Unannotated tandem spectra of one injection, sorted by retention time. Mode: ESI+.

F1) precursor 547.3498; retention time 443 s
#mass/charge	relative abundance [%]
117.096	2
184.077	7
236.078	2
313.198	2
375.202	2
433.246	4
487.285	3
505.313	2
511.342	4
511.845	2
518.346	2
523.336	3
547.348	100

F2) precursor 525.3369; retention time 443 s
#mass/charge	relative abundance [%]
86.101	4
95.089	3
104.112	8
184.078	47
341.305	4
489.326	6
496.336	3
525.333	100

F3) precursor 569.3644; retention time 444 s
#mass/charge	relative abundance [%]
131.076	3
142.946	4
165.095	4
569.361	100

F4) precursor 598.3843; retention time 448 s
#mass/charge	relative abundance [%]
117.096	3
131.077	10
175.137	2
233.180	3
279.234	4
462.266	4
562.371	29
562.820	2
562.872	16
563.368	6
563.877	3
598.382	100

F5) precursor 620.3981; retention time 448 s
#mass/charge	relative abundance [%]
117.097	2
131.075	12
288.156	2
327.180	2
353.202	7
371.218	3
372.212	2
475.988	2
539.998	5
584.381	16
584.886	11
585.391	5
617.403	3
620.394	100

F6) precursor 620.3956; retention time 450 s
#mass/charge	relative abundance [%]
87.051	2
131.074	6
133.090	2
175.140	2
189.118	2
353.202	4
487.326	2
540.003	4
584.382	9
584.882	5
585.387	3
620.396	100

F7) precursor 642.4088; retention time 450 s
#mass/charge	relative abundance [%]
117.097	6
131.075	6
165.095	7
175.136	4
469.364	8
606.394	8
606.896	3
607.404	4
613.902	3
642.408	100

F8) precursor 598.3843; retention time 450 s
#mass/charge	relative abundance [%]
103.044	2
117.095	4
131.075	9
135.121	2
175.133	2
562.381	5
562.869	5
563.379	4
563.869	2
598.381	100

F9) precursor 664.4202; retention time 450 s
#mass/charge	relative abundance [%]
103.045	3
117.096	3
131.078	4
175.137	4
628.378	3
628.903	3
661.461	3
664.424	100

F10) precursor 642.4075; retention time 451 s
#mass/charge	relative abundance [%]
103.045	3
117.099	3
131.073	3
133.094	2
157.110	2
165.096	5
175.135	3
233.179	2
469.367	4
606.403	4
606.898	2
613.402	3
613.905	2
642.409	100

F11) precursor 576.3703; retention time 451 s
#mass/charge	relative abundance [%]
103.044	2
117.094	4
118.100	2
131.076	5
175.137	3
230.120	2
540.360	10
540.856	7
541.359	4
547.367	3
573.355	4
574.401	2
576.370	100

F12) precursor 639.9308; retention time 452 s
#mass/charge	relative abundance [%]
87.049	66
117.094	73
131.074	61
165.095	65
175.138	61
313.202	52
333.150	44
391.195	48
469.358	48
606.391	100
635.911	47
636.416	85
636.917	73
637.428	69
638.387	43

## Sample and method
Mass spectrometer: impact
Study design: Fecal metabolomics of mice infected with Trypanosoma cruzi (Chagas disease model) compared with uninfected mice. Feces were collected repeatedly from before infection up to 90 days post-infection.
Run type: pooled QC
Method: LC-MS C18 positive ESI, maXis Impact
